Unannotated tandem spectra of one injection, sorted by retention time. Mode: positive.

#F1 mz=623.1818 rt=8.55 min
major [>20%]: 315.0866 / 477.1396. minor [<20%]: 478.1471 / 316.0898 / 479.1387 / 129.0544 / 177.0545 / 85.0274 / 97.0276 / 315.2383.

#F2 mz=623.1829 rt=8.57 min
major [>20%]: 315.0859 / 477.1385. minor [<20%]: 478.1448 / 316.0935 / 129.0526 / 479.1407 / 85.0296 / 317.0884 / 97.0290 / 177.0556 / 207.1357 / 623.1813.

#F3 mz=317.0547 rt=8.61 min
major [>20%]: 302.0428 / 93.0687. minor [<20%]: 303.0493 / 253.1960 / 119.0844 / 271.2056 / 81.0730 / 145.0993 / 173.1356 / 183.1157 / 159.1218 / 213.1364 / 95.0881 / 133.0999 / 197.1286 / 187.1179 / 169.1006 / 299.2037 / 195.1293 / 105.0698 / 149.0603 / 131.0820.

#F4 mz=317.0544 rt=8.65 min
major [>20%]: 302.0423. minor [<20%]: 303.0494 / 81.0690 / 301.0328 / 271.2071 / 299.2004 / 135.0818 / 159.1182 / 121.0997 / 274.0440 / 95.0506 / 107.0891 / 171.1332 / 105.0702 / 121.0647 / 145.0949 / 157.1011 / 155.0847 / 79.0584 / 135.1131 / 119.0518 / 123.1209.

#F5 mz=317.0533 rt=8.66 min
major [>20%]: 302.0415. minor [<20%]: 303.0435 / 81.0671 / 93.0673 / 304.0465 / 301.0501 / 274.0410 / 107.0847 / 109.0974 / 128.0602 / 161.0961 / 175.1425 / 271.1977 / 59.0478 / 119.0883 / 121.1030 / 185.1296 / 299.2052 / 105.0697 / 159.1177 / 107.0573 / 241.1282.

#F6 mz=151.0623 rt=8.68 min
major [>20%]: 123.0804 / 107.0503 / 108.0575 / 67.0534 / 121.0651. minor [<20%]: 77.0363 / 79.0539 / 105.0717 / 91.0549 / 95.0857 / 122.0701 / 124.0856 / 109.0589 / 93.0723 / 104.0593 / 103.0529 / 68.9953 / 80.0585 / 82.0330 / 81.0356.

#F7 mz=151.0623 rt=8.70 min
major [>20%]: 123.0809 / 107.0493 / 108.0573 / 79.0546 / 67.0539 / 77.0382. minor [<20%]: 121.0647 / 122.0709 / 105.0706 / 103.0569 / 93.0698 / 95.0845 / 109.0647 / 124.0868 / 81.0319 / 91.0545 / 80.0279 / 95.0518 / 65.0408 / 78.0462 / 119.0438 / 81.0647.

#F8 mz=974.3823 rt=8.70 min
major [>20%]: 151.0749 / 133.0648 / 479.1909 / 313.1273 / 496.2185 / 331.1379 / 317.1376. minor [<20%]: 480.1970 / 169.0852 / 134.0663 / 152.0788 / 497.2263 / 311.1136 / 318.1408 / 481.1949 / 332.1402 / 314.1243 / 299.1421 / 329.1180 / 479.3473 / 123.0770.

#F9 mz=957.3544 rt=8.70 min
major [>20%]: 151.0759 / 133.0646 / 313.1279. minor [<20%]: 169.0850 / 331.1396 / 317.1385 / 152.0801 / 134.0679 / 479.1905 / 314.1333 / 311.1158 / 123.0777 / 105.0703 / 463.1892 / 283.1231 / 149.0602 / 481.2126.

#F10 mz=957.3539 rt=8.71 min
major [>20%]: 151.0755 / 133.0649. minor [<20%]: 313.1280 / 169.0858 / 331.1373 / 152.0779 / 134.0680 / 317.1376 / 479.1877 / 311.1091 / 314.1318 / 123.0788 / 105.0698 / 299.1250 / 149.0602 / 480.1961.

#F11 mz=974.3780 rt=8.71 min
major [>20%]: 151.0755 / 133.0652 / 479.1909 / 496.2178 / 313.1276 / 331.1409 / 317.1399. minor [<20%]: 480.1941 / 169.0878 / 152.0769 / 497.2202 / 134.0688 / 311.1153 / 314.1316 / 318.1384 / 332.1413 / 123.0798 / 329.1248 / 299.1291 / 481.1954 / 295.1154.

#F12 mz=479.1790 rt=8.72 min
major [>20%]: 151.0752 / 133.0666 / 123.0800. minor [<20%]: 105.0707 / 152.0775 / 169.0854 / 149.0609 / 109.0650 / 99.0468 / 127.0405 / 108.0516 / 134.0667.

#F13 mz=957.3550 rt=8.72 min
major [>20%]: 151.0755 / 133.0649 / 313.1288. minor [<20%]: 169.0864 / 331.1400 / 152.0780 / 317.1375 / 134.0682 / 479.1880 / 311.1111 / 314.1326 / 123.0808 / 295.1161 / 299.1276 / 318.1420.

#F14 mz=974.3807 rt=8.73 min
major [>20%]: 151.0753 / 133.0649 / 479.1909 / 496.2170 / 313.1284 / 331.1384. minor [<20%]: 317.1376 / 169.0858 / 480.2001 / 497.2234 / 134.0689 / 152.0785 / 318.1411 / 311.1078 / 314.1268 / 332.1476 / 329.1203 / 481.2005 / 299.1245.

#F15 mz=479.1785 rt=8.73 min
major [>20%]: 151.0749 / 133.0649. minor [<20%]: 123.0810 / 149.0609 / 105.0725 / 152.0755 / 124.0836 / 169.0861 / 121.0666 / 313.1227 / 109.0625 / 107.0474 / 111.0934 / 317.0933 / 135.0709 / 267.1179.

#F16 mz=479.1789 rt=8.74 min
major [>20%]: 151.0764 / 133.0650 / 123.0800. minor [<20%]: 169.0919 / 105.0705 / 149.0669 / 95.0872 / 81.0337 / 93.0714 / 313.1228 / 193.0913 / 152.0791.

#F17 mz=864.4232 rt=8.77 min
major [>20%]: 351.2148 / 151.0748 / 133.0668 / 333.2049 / 352.2222 / 479.1859 / 313.1255. minor [<20%]: 331.1445 / 152.0777 / 315.2097 / 368.2467 / 169.0837 / 496.2136 / 134.0685 / 318.1396 / 480.1810 / 317.1333 / 317.1748 / 314.1390 / 171.0627 / 369.2387 / 334.2291.

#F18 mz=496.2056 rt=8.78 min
major [>20%]: 151.0756 / 133.0648 / 123.0808 / 105.0691. minor [<20%]: 152.0777 / 149.0607 / 169.0878 / 134.0682 / 295.1187 / 106.0747 / 91.0531 / 124.0855 / 313.1260.

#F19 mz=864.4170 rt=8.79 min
major [>20%]: 151.0753 / 351.2172 / 133.0644 / 313.1277 / 479.1911. minor [<20%]: 331.1358 / 352.2088 / 333.1980 / 496.2140 / 480.1927 / 368.2374 / 317.1419 / 134.0654 / 496.2840 / 169.0882 / 311.1175 / 299.1212 / 314.1291 / 334.2050 / 152.0794 / 315.2040 / 563.4816.

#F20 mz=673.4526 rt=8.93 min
major [>20%]: 301.2160 / 319.2267 / 302.2196 / 320.2342. minor [<20%]: 273.2167 / 255.2109 / 283.2039 / 303.2235 / 257.2238 / 321.2364 / 109.0992 / 256.2066 / 175.1516 / 199.1466 / 245.1513 / 177.0904 / 161.1304 / 179.1064 / 299.2021 / 300.2049 / 139.0772 / 93.0694.

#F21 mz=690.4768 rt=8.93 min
major [>20%]: 319.2265 / 301.2150 / 320.2306. minor [<20%]: 354.2646 / 302.2181 / 317.2101 / 299.2043 / 255.2115 / 337.2361 / 355.2760 / 273.2238 / 321.2296 / 317.2590 / 283.2094 / 335.2321 / 257.2103.

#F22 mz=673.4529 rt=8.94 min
major [>20%]: 301.2153 / 319.2257 / 302.2198 / 320.2309. minor [<20%]: 255.2119 / 283.2073 / 273.2218 / 257.2220 / 284.2035 / 321.2335 / 256.2135 / 285.2211 / 317.2061 / 303.2328 / 245.1529 / 95.0863 / 299.2048 / 300.2072 / 231.1404 / 121.1015 / 133.1013 / 245.2371.

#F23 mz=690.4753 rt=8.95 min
major [>20%]: 319.2253 / 301.2156. minor [<20%]: 320.2314 / 354.2603 / 299.2021 / 317.2112 / 302.2194 / 337.2354 / 283.1982 / 321.2369 / 255.2098 / 273.2146 / 300.2012 / 355.2625.

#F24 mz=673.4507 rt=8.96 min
major [>20%]: 301.2157 / 319.2252 / 302.2181 / 320.2319. minor [<20%]: 255.2107 / 273.2207 / 283.2072 / 256.2141 / 303.2237 / 285.2166 / 257.2300 / 321.2357 / 135.1147 / 299.2114 / 109.1011 / 187.1507 / 161.1322 / 175.1619 / 213.1629 / 335.2277 / 265.1957 / 95.0841.

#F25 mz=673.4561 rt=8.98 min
major [>20%]: 319.2257 / 301.2168 / 302.2226. minor [<20%]: 320.2325 / 255.2138 / 283.1992 / 273.2144 / 299.1948 / 219.1367 / 257.2314 / 302.2979 / 109.0975 / 256.2142 / 179.1045 / 239.2181 / 317.2086 / 274.2271 / 165.0923 / 300.2068 / 207.1366 / 137.1282 / 282.2354.

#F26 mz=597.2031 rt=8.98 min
major [>20%]: 289.1024 / 287.0890 / 129.0528 / 121.0681 / 85.0296 / 290.1081 / 288.0939. minor [<20%]: 163.0765 / 71.0514 / 302.1121 / 147.0658 / 399.1735 / 122.0703 / 301.1113 / 127.0382 / 195.0229 / 101.0608 / 237.0423 / 451.1642 / 159.1116 / 331.1523 / 153.0122.

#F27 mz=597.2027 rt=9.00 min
major [>20%]: 289.1043 / 287.0880 / 121.0654 / 85.0274 / 288.0904 / 71.0488 / 129.0559 / 147.0628. minor [<20%]: 290.1157 / 301.1083 / 331.1195 / 302.1152 / 191.0627 / 400.1725 / 556.3677 / 281.0483 / 399.1308 / 451.1212 / 219.0654 / 341.1035 / 418.1360.

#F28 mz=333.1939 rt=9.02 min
major [>20%]: 211.1492 / 107.0877 / 121.1006 / 133.1019 / 269.1889 / 123.1179 / 297.1840 / 105.0707 / 119.0857 / 169.1022 / 253.1931 / 81.0692 / 173.1326 / 131.0860 / 135.1174 / 147.1173 / 187.1138 / 121.0646 / 171.1184 / 315.1906 / 143.0837 / 93.0711.

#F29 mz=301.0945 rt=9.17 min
major [>20%]: 167.0336 / 161.0630 / 133.0611 / 109.1006 / 81.0705 / 95.0845. minor [<20%]: 105.0700 / 107.0835 / 123.1141 / 119.0876 / 93.0712 / 255.2102 / 79.0592 / 162.0634 / 147.1140 / 131.0897 / 145.0986 / 245.1528 / 133.1017 / 159.1169 / 135.1142 / 117.0659.

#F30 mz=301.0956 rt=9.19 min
major [>20%]: 167.0341 / 161.0605. minor [<20%]: 93.0696 / 107.0859 / 81.0704 / 119.0865 / 109.0969 / 95.0854 / 133.0657 / 151.0721 / 168.0365 / 137.0577 / 123.1172 / 121.1120 / 105.0917 / 199.1066 / 162.0658 / 173.1253 / 135.0780 / 135.1229 / 67.0577 / 211.1399.

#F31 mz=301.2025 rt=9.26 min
major [>20%]: 167.0341 / 161.0601. minor [<20%]: 133.0941 / 199.1430 / 133.0690 / 109.1017 / 119.0835 / 168.0411 / 105.0694 / 107.0859 / 93.0692 / 171.1209 / 255.2119 / 201.1271 / 215.1597 / 81.0675 / 145.0929 / 177.0949 / 201.2085 / 147.1143 / 157.1029 / 91.0528.

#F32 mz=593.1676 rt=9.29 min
major [>20%]: 287.0896. minor [<20%]: 131.0492 / 153.0168 / 288.0910 / 85.0271 / 147.0557 / 303.0611 / 287.1876 / 177.0464 / 289.0903 / 119.0854 / 179.0343 / 455.7587 / 433.1345 / 145.0451 / 293.1093 / 449.1449 / 71.0525 / 203.1424.

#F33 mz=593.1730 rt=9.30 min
major [>20%]: 287.0910. minor [<20%]: 288.0929 / 153.0197 / 71.0532 / 85.0288 / 329.1081 / 131.0515 / 145.0519 / 93.0717 / 135.0824 / 301.0943 / 195.0294 / 415.1403 / 413.1136 / 271.0649 / 191.0526 / 330.1171.

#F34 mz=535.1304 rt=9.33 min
major [>20%]: 287.0919 / 153.0172. minor [<20%]: 288.0940 / 127.0392 / 161.0644 / 154.0199 / 347.7518 / 145.0465 / 85.0227 / 289.0994 / 105.0167 / 517.1221.

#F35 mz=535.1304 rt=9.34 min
major [>20%]: 287.0919 / 153.0190 / 288.0910. minor [<20%]: 135.0788 / 109.0271 / 289.1000 / 127.0372 / 154.0168 / 161.0594 / 231.0494 / 85.0288 / 401.0731 / 159.0285 / 287.0043 / 378.0852.

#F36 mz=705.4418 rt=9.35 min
major [>20%]: 299.1975 / 317.2122 / 300.2092 / 335.2262. minor [<20%]: 281.1942 / 271.2114 / 335.2704 / 318.2125 / 165.0878 / 301.2044 / 253.1939 / 272.2086 / 289.2131 / 149.1318 / 243.2130 / 81.0670 / 163.1457 / 155.0761 / 207.1281 / 229.1975 / 273.2166 / 259.2090.

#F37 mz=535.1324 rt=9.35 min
major [>20%]: 287.0916 / 153.0179 / 288.0956. minor [<20%]: 127.0381 / 109.0329 / 161.0569 / 145.0500 / 401.0661 / 81.0758 / 179.0368 / 261.0424 / 121.1015 / 135.0837 / 289.0958.

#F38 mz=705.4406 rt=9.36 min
major [>20%]: 299.1997 / 317.2161 / 300.2084 / 335.2261. minor [<20%]: 271.2021 / 253.1911 / 318.2206 / 163.1418 / 281.1876 / 121.1060 / 149.1499 / 336.2283 / 165.0841 / 146.0870 / 181.0797 / 135.1211 / 133.1180 / 243.1376 / 229.2002 / 243.2012 / 155.0722 / 175.1436.

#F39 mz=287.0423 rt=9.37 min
major [>20%]: 95.0853 / 153.0136 / 119.0871 / 213.0588 / 257.0511 / 258.0811 / 81.0710 / 122.0278 / 145.0957 / 105.0322 / 133.0265 / 190.1294 / 137.0592 / 161.0671 / 231.0680.

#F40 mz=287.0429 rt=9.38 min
major [>20%]: 153.0241 / 95.0847 / 119.0877 / 165.0190 / 111.0876 / 258.0474 / 135.0767 / 81.0674 / 136.0437 / 91.0513 / 121.0317 / 121.0979 / 105.0697 / 269.2879.

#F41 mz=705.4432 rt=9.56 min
major [>20%]: 317.2106 / 299.2017 / 318.2130 / 335.2201. minor [<20%]: 353.2296 / 271.2025 / 300.2079 / 253.1924 / 319.2140 / 243.2047 / 289.2164 / 281.1914 / 301.2158 / 259.1752 / 354.2283 / 272.1978 / 277.1812 / 81.0729 / 315.1946 / 336.2242 / 257.1426 / 179.1011.

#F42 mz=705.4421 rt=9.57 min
major [>20%]: 317.2100 / 299.1997 / 335.2238. minor [<20%]: 318.2146 / 271.2046 / 353.2341 / 300.2142 / 336.2282 / 272.2016 / 243.2128 / 319.2128 / 289.2199 / 301.2076 / 243.1349 / 354.2573 / 229.1220 / 281.2091 / 175.1470 / 257.1481 / 253.1959 / 149.1345 / 277.1784.

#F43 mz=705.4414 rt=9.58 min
major [>20%]: 317.2098 / 299.2014 / 318.2131 / 335.2225. minor [<20%]: 353.2366 / 300.2107 / 271.2015 / 253.1935 / 336.2306 / 289.2177 / 243.2055 / 354.2349 / 301.2378 / 335.3031 / 281.1998 / 319.2466 / 272.2123 / 187.1367 / 272.1236 / 165.0968 / 241.1623 / 207.1413.

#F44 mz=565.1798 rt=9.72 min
major [>20%]: 287.0911 / 195.0290 / 329.1010 / 419.1334 / 285.0626 / 353.1059. minor [<20%]: 299.0914 / 397.1280 / 311.0878 / 415.1432 / 383.1057 / 85.0284 / 330.1011 / 420.1319 / 288.1012 / 133.0450 / 384.1104 / 196.0355 / 249.0536 / 286.0665 / 129.0537 / 87.0406.

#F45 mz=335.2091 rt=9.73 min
major [>20%]: 123.1171 / 107.0859 / 93.0695 / 81.0701 / 121.1004 / 145.1021 / 119.0835 / 173.1331 / 109.0999 / 135.1150 / 133.0992 / 299.1992 / 95.0875 / 147.1156 / 161.1270 / 131.0864 / 159.1102 / 79.0539 / 97.0657 / 253.1933 / 147.0816 / 187.1456.

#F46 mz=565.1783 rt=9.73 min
major [>20%]: 287.0915 / 195.0293 / 329.1009 / 285.0619 / 419.1321 / 288.0996 / 129.0542 / 330.1059. minor [<20%]: 299.0889 / 85.0283 / 133.0501 / 71.0498 / 263.0539 / 311.0974 / 353.1079 / 397.1195 / 286.0583 / 249.0362 / 383.1179 / 420.1347 / 153.0128 / 196.0325.

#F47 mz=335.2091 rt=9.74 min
major [>20%]: 123.1163 / 121.1015 / 81.0690 / 107.0851 / 173.1325 / 145.1007 / 93.0707 / 95.0857 / 105.0684 / 109.1009 / 119.0853 / 135.1166 / 197.1312 / 151.1098 / 161.1315 / 133.1017 / 173.0965 / 143.0855 / 159.1171 / 131.0855 / 201.1256 / 253.1960.

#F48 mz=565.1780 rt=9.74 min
major [>20%]: 287.0908 / 195.0309 / 329.0982 / 285.0633 / 419.1375 / 299.0941. minor [<20%]: 85.0274 / 129.0553 / 383.1149 / 420.1417 / 71.0494 / 288.0960 / 353.1021 / 330.1070 / 249.0391 / 397.1274 / 115.0389 / 415.1378 / 237.0411 / 300.0931 / 133.0513 / 311.0868.

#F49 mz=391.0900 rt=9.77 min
major [>20%]: 361.0562 / 376.0755 / 359.0742 / 345.0583 / 183.0324 / 377.0803 / 329.0212 / 362.0562 / 333.0613 / 331.0758. minor [<20%]: 194.0573 / 344.0612 / 316.0551 / 360.0812 / 375.0790 / 181.0468 / 330.0355 / 358.0711 / 343.0401 / 378.0822 / 389.0859 / 317.0718.

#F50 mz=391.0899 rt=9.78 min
major [>20%]: 361.0552 / 376.0809 / 345.0605 / 359.0751 / 183.0285 / 377.0849. minor [<20%]: 194.0575 / 362.0591 / 331.0846 / 358.0709 / 344.0536 / 333.0609 / 360.0771 / 346.0702 / 316.0563 / 343.0408 / 303.0876 / 375.0742 / 330.0396 / 181.0476 / 328.0547 / 347.0774.

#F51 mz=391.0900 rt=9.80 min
major [>20%]: 361.0556 / 376.0809 / 359.0760 / 345.0605 / 183.0289 / 331.0801. minor [<20%]: 377.0826 / 344.0517 / 194.0554 / 362.0602 / 333.0625 / 358.0672 / 360.0803 / 346.0634 / 375.0679 / 343.0458 / 220.0355 / 328.0605 / 330.0340 / 316.0591 / 347.0697 / 303.0891.

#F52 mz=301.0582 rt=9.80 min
major [>20%]: 286.0450. minor [<20%]: 287.0542 / 107.0850 / 81.0680 / 93.0716 / 105.0695 / 91.0532 / 133.1089 / 119.0842 / 173.1474 / 213.1582 / 149.1237 / 255.2002 / 241.1965 / 187.0780 / 69.0712 / 95.0860 / 169.0999 / 161.1310 / 145.1001 / 285.0503 / 258.0459.

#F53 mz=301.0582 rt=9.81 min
major [>20%]: 286.0447 / 287.0491. minor [<20%]: 107.0864 / 109.1011 / 121.1008 / 133.1024 / 255.2088 / 81.0718 / 93.0717 / 258.0728 / 145.0999 / 199.1459 / 119.0860 / 135.1124 / 105.0665 / 123.1166 / 173.1297 / 285.0408 / 177.0898 / 161.1362 / 95.0857 / 286.1565.

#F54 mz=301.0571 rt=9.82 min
major [>20%]: 286.0461. minor [<20%]: 287.0539 / 95.0841 / 133.0982 / 285.0387 / 119.0875 / 258.0508 / 105.0723 / 93.0712 / 145.0969 / 147.1147 / 81.0676 / 185.1487 / 255.2103 / 107.0888 / 183.1305 / 199.1507 / 123.1220 / 159.1397 / 132.0912 / 171.1251 / 109.1033.

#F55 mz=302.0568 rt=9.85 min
major [>20%]: 286.0458. minor [<20%]: 287.0482 / 133.1018 / 285.0345 / 258.0568 / 119.0842 / 105.0691 / 175.1522 / 91.0517 / 135.1158 / 157.1094 / 81.0837 / 147.1185 / 199.1437 / 131.0833 / 172.1143 / 143.0828 / 129.0640 / 159.1175 / 255.2063 / 161.0522 / 171.1109.

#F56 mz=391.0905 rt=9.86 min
major [>20%]: 376.0787 / 361.0550 / 359.0758 / 345.0592 / 183.0287. minor [<20%]: 331.0808 / 377.0793 / 344.0509 / 194.0571 / 362.0574 / 358.0685 / 333.0583 / 360.0809 / 346.0628 / 375.0682 / 343.0478 / 193.0489 / 316.0560 / 347.0782 / 220.0361 / 330.0354 / 328.0587.

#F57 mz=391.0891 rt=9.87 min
major [>20%]: 376.0788 / 361.0551 / 359.0753 / 345.0586 / 183.0282. minor [<20%]: 377.0812 / 331.0810 / 362.0576 / 194.0574 / 344.0546 / 333.0596 / 360.0810 / 358.0676 / 346.0638 / 375.0685 / 220.0363 / 328.0561 / 343.0453 / 347.0702 / 330.0392 / 208.0715 / 193.0501.

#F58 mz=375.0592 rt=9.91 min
major [>20%]: 317.0312 / 315.0458 / 360.0585 / 332.0513 / 301.0353 / 347.0786 / 347.2116 / 161.0242 / 345.0285 / 133.0993 / 342.0405 / 318.0290 / 287.0681 / 289.0460 / 262.0582 / 344.0557 / 251.1183 / 357.3824 / 175.0625 / 286.0498 / 315.1843 / 343.0190.

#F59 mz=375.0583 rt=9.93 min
major [>20%]: 317.0323 / 360.0442 / 315.0504 / 345.0428 / 347.0771 / 343.0412 / 193.0446 / 332.0450 / 287.0527 / 318.0281 / 169.0162 / 194.0600. minor [<20%]: 274.0386 / 304.0620 / 301.0393 / 315.1244 / 300.0385 / 361.0837 / 348.0818 / 299.0437 / 219.0291 / 149.0642.

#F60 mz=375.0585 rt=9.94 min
major [>20%]: 317.0353 / 332.0525 / 169.0119 / 315.0515 / 360.0441 / 347.0745 / 287.0534 / 289.0368 / 343.0410 / 285.0286 / 345.0159. minor [<20%]: 286.0424 / 332.1091 / 193.0523 / 191.0376 / 316.0529 / 330.0394 / 345.0623 / 331.0447 / 346.0079 / 344.0468 / 194.0681.

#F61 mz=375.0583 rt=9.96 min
major [>20%]: 317.0272 / 360.0483 / 347.0737 / 332.0525 / 315.0484 / 169.0159 / 193.0512 / 343.0411. minor [<20%]: 194.0622 / 287.0528 / 191.0314 / 345.0246 / 285.0474 / 318.0284 / 289.0362 / 153.0169 / 301.0532 / 179.0351 / 329.0321 / 219.0359 / 328.0308 / 304.0579.

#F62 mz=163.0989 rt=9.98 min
major [>20%]: 107.0488. minor [<20%]: 108.0501 / 91.0526 / 77.0377 / 79.0551 / 135.0727 / 103.0569.

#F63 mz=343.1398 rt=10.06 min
major [>20%]: 244.0720 / 231.0656 / 243.0709 / 95.0863 / 325.1452. minor [<20%]: 245.0798 / 326.1960 / 326.1306 / 244.2111 / 69.0665 / 241.0878 / 107.0948 / 216.0756 / 232.0666 / 280.1342 / 229.0839 / 213.0932 / 83.0174 / 145.0899 / 83.0618 / 279.1342 / 187.0689.

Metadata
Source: Eremophila succinea
Instrument: micrOTOF-Q II
Study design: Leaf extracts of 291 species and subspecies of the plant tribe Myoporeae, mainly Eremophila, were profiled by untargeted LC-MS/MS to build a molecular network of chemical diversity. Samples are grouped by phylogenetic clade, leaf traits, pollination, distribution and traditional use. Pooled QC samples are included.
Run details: material: leaf extract; phylogenetic clade: h; setting: eremean
Project: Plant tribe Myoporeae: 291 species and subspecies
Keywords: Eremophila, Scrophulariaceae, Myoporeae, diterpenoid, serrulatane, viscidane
